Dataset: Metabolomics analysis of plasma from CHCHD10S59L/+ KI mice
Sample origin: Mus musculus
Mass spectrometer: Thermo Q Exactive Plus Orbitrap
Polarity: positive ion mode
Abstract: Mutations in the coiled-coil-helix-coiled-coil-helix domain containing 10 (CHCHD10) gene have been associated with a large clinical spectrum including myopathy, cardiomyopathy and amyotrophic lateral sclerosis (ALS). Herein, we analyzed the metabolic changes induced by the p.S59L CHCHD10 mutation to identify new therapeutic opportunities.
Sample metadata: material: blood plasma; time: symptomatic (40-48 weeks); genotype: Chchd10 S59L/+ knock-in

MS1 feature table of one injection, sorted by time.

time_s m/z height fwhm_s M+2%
390 88.076 1.8e6 36 -
390 150.078 9.6e5 3 -
390 246.207 6.4e5 3 -
392 347.232 5.9e5 1 -
392 86.061 5.6e5 31 -
393 215.176 1.1e6 5 -
393 347.232 1.7e6 1 -
393 210.111 1.6e6 1 -
393 104.108 1.4e6 1 -
393 170.118 1.0e6 1 -
393 80.949 9.4e5 3 -
393 325.250 8.6e5 1 -
393 211.070 7.5e5 1 -
393 375.212 5.5e5 1 -
393 318.241 5.2e5 1 -
393 114.067 4.2e5 36 -
393 296.259 3.7e5 1 -
393 320.257 3.5e5 2 -
393 333.216 3.4e5 1 -
393 82.946 3.3e5 1 -
394 329.144 7.5e5 5 -
394 312.042 2.1e6 7 -
394 397.131 6.4e5 6 -
394 465.119 3.9e5 5 -
395 347.232 7.9e5 1 -
395 364.123 7.1e5 4 -
395 325.250 5.4e5 1 -
395 83.061 1.5e6 36 -
395 244.054 3.1e5 6 -
395 567.239 1.6e6 8 -
396 185.165 1.2e6 3 -
396 273.218 3.1e5 3 -
397 86.061 5.7e5 34 -
397 246.207 7.6e5 3 -
397 568.242 5.2e5 7 -
398 347.232 7.2e5 1 -
398 325.250 4.5e5 1 -
398 168.114 5.4e5 3 -
399 158.965 4.1e5 9 -
399 116.108 1.5e6 3 -
399 347.232 7.5e5 1 -
400 59.061 4.0e5 4 -
401 338.245 1.3e6 8 3
401 200.090 1.2e6 7 -
402 172.095 1.2e6 6 -
402 249.161 9.6e5 4 -
402 362.021 6.5e5 5 -
402 360.227 4.5e5 5 -
402 421.342 4.5e5 3 -
402 364.123 3.5e5 2 -
402 72.082 1.3e6 11 -
403 95.050 3.2e5 5 -
403 123.045 1.3e6 5 -
403 59.061 4.2e5 4 -
403 118.066 3.1e5 7 -
403 119.050 1.2e6 5 -
403 147.045 7.5e5 5 -
404 150.059 3.8e5 10 -
404 128.071 1.6e6 59 -
404 242.020 1.1e6 2 6
405 192.040 5.7e5 2 -
405 363.206 4.2e5 1 -
405 69.071 3.1e5 3 -
406 257.994 2.0e6 3 14
406 122.097 1.4e6 6 -
406 526.295 5.9e5 4 -
406 243.207 3.1e5 4 -
407 123.928 8.3e5 2 -
408 442.798 1.1e6 10 -
408 112.896 1.3e6 4 -
408 190.912 1.0e6 12 -
408 363.206 3.8e5 2 -
408 126.921 5.9e5 7 -
409 546.729 1.8e6 6 13
409 294.844 1.8e6 6 -
409 210.883 8.9e5 6 -
409 630.691 7.1e5 5 22
409 358.836 6.0e5 11 -
409 280.819 5.1e5 10 -
409 778.645 3.3e5 9 -
409 216.064 6.1e5 8 -
409 796.617 2.0e6 5 28
409 714.654 6.6e5 5 -
409 610.721 5.1e5 10 -
410 526.759 1.1e6 10 -
410 79.991 4.8e5 6 -
410 444.796 3.7e5 9 -
410 376.808 1.6e6 6 15
410 462.768 1.1e6 6 -
410 188.069 4.7e5 8 -
410 502.294 4.2e5 5 -
410 291.851 1.9e6 6 -
410 543.736 1.2e6 5 -
410 293.849 5.7e5 6 -
410 528.757 5.1e5 11 -
411 104.108 4.2e5 2 -
411 694.683 4.1e5 9 -
411 123.928 9.4e5 3 -
412 122.097 1.2e6 9 -
413 104.108 8.0e5 4 -
413 61.041 4.3e5 2 -
413 363.206 4.2e5 4 -
413 133.032 6.7e5 1 -
413 482.326 5.1e5 4 -
414 83.061 8.2e5 3 -
414 766.578 4.7e5 3 19
414 818.609 3.6e5 3 -
414 804.533 3.6e5 3 -
414 820.624 3.5e5 2 -
414 112.896 2.1e6 4 -
414 114.893 6.2e5 4 -
415 376.201 1.4e6 5 -
415 74.097 5.6e5 2 -
415 830.575 5.6e5 3 -
415 59.074 4.6e5 1 -
416 338.245 1.6e6 4 -
416 480.310 8.9e5 5 -
416 227.969 4.9e5 5 -
416 393.894 3.6e5 5 -
416 309.932 3.0e5 5 -
416 820.589 1.1e6 3 19
417 794.609 1.8e6 4 -
417 112.896 1.1e6 4 -
417 838.635 4.3e5 4 -
417 152.054 4.3e5 6 -
417 209.997 3.8e5 5 -
417 58.066 1.5e6 4 -
417 61.041 5.0e5 5 -
417 100.076 3.2e5 23 -
417 77.080 2.3e6 6 -
417 59.074 6.1e5 3 -
418 104.054 1.8e6 5 8
418 797.627 4.3e5 3 -
418 102.056 3.9e5 9 -
418 830.552 3.6e5 3 -
418 125.000 5.6e5 4 -
418 796.588 1.5e6 3 -
418 792.593 1.5e6 3 -
419 828.555 1.3e6 2 -
419 86.097 6.9e5 9 -
419 363.205 3.0e5 2 -
419 74.097 5.7e5 3 -
419 59.074 3.9e5 2 -
420 516.250 4.9e5 4 -
420 60.045 3.8e5 12 -
421 792.557 4.5e5 4 -
421 83.061 1.2e6 7 -
421 804.556 1.8e6 5 -
421 125.000 5.3e5 2 -
422 363.205 4.0e5 2 -
422 258.900 3.2e5 7 -
422 850.576 2.1e6 4 26
422 106.087 1.5e6 19 -
422 492.250 5.1e5 4 -
423 818.513 1.9e6 3 -
423 74.097 6.9e5 5 -
423 800.656 4.7e5 4 -
423 744.592 3.7e5 3 -
423 122.097 1.1e6 5 -
423 237.088 5.2e5 5 -
424 98.985 4.6e5 8 -
424 835.593 4.1e5 6 -
424 838.576 5.4e5 3 34
424 768.557 3.5e5 3 -
425 798.603 1.6e6 5 -
425 834.588 8.3e5 4 -
425 742.578 6.3e5 3 -
425 98.985 1.1e6 1 -
425 173.092 5.5e5 8 -
426 125.000 1.9e6 2 -
426 799.607 7.7e5 4 -
426 104.108 7.1e5 3 -
426 325.249 3.6e5 1 -
427 787.179 4.1e5 4 -
427 791.628 1.3e6 5 -
427 770.609 1.1e6 4 -
427 786.012 3.9e5 2 -
427 797.594 3.3e5 3 -
427 158.118 3.1e5 13 -
428 809.086 6.5e5 2 -
428 817.072 4.7e5 3 -
428 155.107 3.6e5 1 -
428 144.066 1.5e6 10 -
428 83.061 9.9e5 3 -
428 771.612 6.2e5 4 -
428 172.134 5.0e5 14 -
428 122.097 1.2e6 4 -
428 815.565 3.5e5 4 -
429 820.527 1.4e6 3 -
429 804.554 4.3e5 3 -
429 718.578 3.1e5 4 -
429 106.087 1.5e6 3 -
429 807.561 9.6e5 4 -
429 343.296 9.1e5 3 -
429 795.574 3.7e5 3 -
429 381.253 3.5e5 2 -
429 770.572 1.6e6 4 -
429 810.545 1.2e6 3 60
430 147.085 5.4e5 18 -
430 866.531 4.9e5 3 -
430 286.177 4.7e5 7 -
430 794.570 4.7e5 3 -
431 185.077 7.7e5 4 -
431 801.548 1.0e6 3 -
431 122.097 9.9e5 3 -
431 86.061 5.7e5 4 -
431 112.076 4.9e5 27 -
431 782.063 9.8e5 2 -
431 789.548 7.2e5 2 -
431 781.056 5.9e5 4 -
431 170.118 4.1e5 5 -
431 771.072 3.5e5 2 -
431 761.128 3.9e5 3 -
432 149.101 9.8e5 13 -
432 760.027 3.4e5 4 -
432 177.096 3.1e5 5 -
432 160.061 3.1e5 6 -
432 144.066 1.5e6 3 -
432 58.065 3.7e5 5 -
432 282.280 4.7e5 5 -
432 842.595 3.8e5 5 -
432 166.063 3.1e5 5 -
432 740.645 3.4e5 3 -
433 758.016 6.5e5 3 -
433 391.285 3.2e5 31 -
433 144.066 1.5e6 20 -
433 759.109 4.4e5 4 -
433 820.552 7.4e5 3 -
433 166.087 4.8e5 3 -
433 769.563 3.4e5 2 -
433 201.160 3.3e5 4 -
433 744.593 2.0e6 3 -
433 789.043 5.8e5 2 -
433 822.604 5.8e5 3 -
434 122.097 1.2e6 2 -
434 864.517 5.3e5 5 -
434 804.607 4.6e5 12 -
434 826.599 4.3e5 6 -
434 823.607 3.2e5 3 -
435 794.512 5.3e5 3 -
435 83.061 1.0e6 5 -
435 784.529 8.0e5 3 25
435 74.097 5.3e5 2 -
435 782.514 5.9e5 2 -
435 838.565 3.1e5 4 -
436 749.590 3.9e5 3 -
436 74.097 6.7e5 3 -
436 86.061 5.7e5 6 -
436 426.811 3.2e5 4 -
436 76.077 6.5e5 4 -
436 122.925 4.2e5 14 -
436 98.985 4.2e5 1 -
437 770.512 1.4e6 3 -
437 838.536 1.3e6 4 21
437 854.533 9.2e5 4 -
437 754.539 3.7e5 3 -
437 822.566 9.9e5 5 -
437 98.985 3.8e5 3 -
437 86.097 3.0e5 5 -
438 730.541 1.3e6 3 -
438 294.155 6.7e5 17 -
438 400.795 4.7e5 4 -
438 836.519 3.3e5 5 -
439 796.554 1.2e6 5 -
439 720.593 8.3e5 3 14
440 828.542 8.4e5 4 -
440 812.547 7.5e5 5 -
440 777.585 4.8e5 5 -
440 74.097 9.1e5 5 -
441 720.556 7.3e5 3 11
441 786.567 6.9e5 4 -
441 802.562 5.3e5 4 11
441 76.077 6.2e5 7 -
441 138.055 1.1e6 4 -
441 413.803 5.1e5 4 -
441 391.790 4.7e5 8 -
441 838.564 3.8e5 16 -
442 392.797 1.3e6 6 -
442 803.601 1.3e6 11 -
442 61.041 4.4e5 4 -
442 324.229 3.7e5 5 -
442 811.535 3.8e5 8 -
442 86.097 3.2e5 4 -
443 706.541 1.2e6 3 12
443 83.061 1.0e6 10 -
443 276.145 5.9e5 17 -
443 802.527 4.1e5 5 -
443 776.619 3.3e5 3 16
443 810.532 8.5e5 8 -
443 74.061 3.5e5 2 -
443 325.250 3.0e5 1 -
444 794.534 1.6e6 4 -
444 61.041 4.1e5 2 -
444 386.779 7.8e5 4 -
444 567.239 1.8e6 6 8
444 811.508 1.0e6 3 -
444 828.505 5.4e5 4 -
445 770.536 5.2e5 4 -
445 830.557 1.1e6 5 -
445 61.041 4.0e5 1 -
445 70.066 3.9e5 10 -
446 188.069 1.3e6 4 7
446 114.092 5.2e5 37 -
446 76.077 4.5e5 3 -
447 112.076 5.2e5 19 -
447 61.041 4.3e5 2 -
447 84.912 2.0e6 6 -
447 86.909 8.0e5 5 -
447 70.066 4.1e5 6 -
447 115.087 3.8e5 5 -
447 758.535 3.0e5 4 -
448 756.556 7.9e5 6 -
448 86.061 5.5e5 2 -
448 813.520 3.6e5 9 -
448 379.785 3.0e5 6 -
449 104.108 1.1e6 1 -
449 76.077 3.9e5 23 -
449 363.205 3.3e5 2 -
449 325.249 3.3e5 1 -
449 86.097 3.2e5 4 -
449 112.896 3.1e5 6 -
450 786.531 1.6e6 4 -
450 246.171 1.3e6 5 -
450 840.577 6.7e5 5 -
450 856.548 4.7e5 4 -
451 776.581 1.3e6 8 -
452 758.572 1.5e6 1 -
452 777.586 5.2e5 7 -
452 321.218 5.2e5 6 -
453 61.041 4.5e5 12 -
453 748.515 3.6e5 4 10
453 273.218 6.3e5 6 -
453 86.061 5.7e5 8 -
453 96.081 3.9e5 5 -
453 178.025 5.8e5 6 -
453 832.572 5.4e5 21 -
454 162.050 1.4e6 5 -
454 805.545 4.9e5 12 -
454 804.578 4.6e5 4 -
455 826.528 5.8e5 5 -
455 802.526 4.4e5 9 -
455 804.542 1.1e6 12 -
455 325.250 3.2e5 1 -
456 86.097 5.8e5 1 -
457 750.604 4.0e5 3 14
457 404.298 4.1e5 5 -
457 386.779 3.1e5 6 -
457 812.545 2.1e6 8 -
457 828.516 2.0e6 7 18
457 569.244 3.9e5 5 -
458 154.098 1.7e6 4 -
459 86.097 9.0e5 5 -
461 380.257 7.2e5 4 -
461 720.484 5.1e5 4 -
461 746.499 3.3e5 4 -
461 131.082 1.9e6 7 -
462 61.041 4.6e5 3 -
464 732.484 7.1e5 4 -
464 714.473 3.4e5 4 -
465 692.452 5.2e5 5 10
465 112.076 4.8e5 13 -
465 84.082 3.6e5 7 -
465 834.589 4.5e5 4 12
465 61.041 4.3e5 6 -
466 484.316 7.0e5 4 -
466 462.334 5.1e5 4 -
466 716.489 4.2e5 5 -
468 828.543 5.9e5 7 -
468 245.125 4.8e5 7 -
468 708.484 1.2e6 4 11
469 61.041 4.0e5 2 -
469 704.488 7.8e5 4 -
469 374.209 6.1e5 4 -
470 150.078 3.8e5 4 -
471 61.041 4.5e5 1 -
471 88.076 1.7e6 50 -
471 172.095 7.2e5 23 -
471 240.102 4.6e5 4 -
471 128.071 1.6e6 55 -
471 74.097 1.3e6 40 -
471 718.468 6.0e5 4 -
471 61.041 4.3e5 8 -
471 678.437 3.1e5 5 -
472 112.076 4.8e5 6 -
472 70.066 3.9e5 32 -
473 123.056 3.3e5 6 -
474 686.442 4.6e5 4 -
474 704.452 1.0e6 5 -
474 114.092 4.3e5 8 -
475 200.090 5.3e5 23 -
475 806.557 1.1e6 4 15
478 688.457 7.5e5 5 -
478 282.182 4.6e5 4 -
478 690.473 1.3e6 4 -
478 716.428 4.3e5 3 14
478 59.061 3.4e5 27 -
479 114.092 4.0e5 2 -
479 700.456 6.8e5 5 -
480 216.121 4.3e5 3 -
481 194.139 1.3e6 3 -
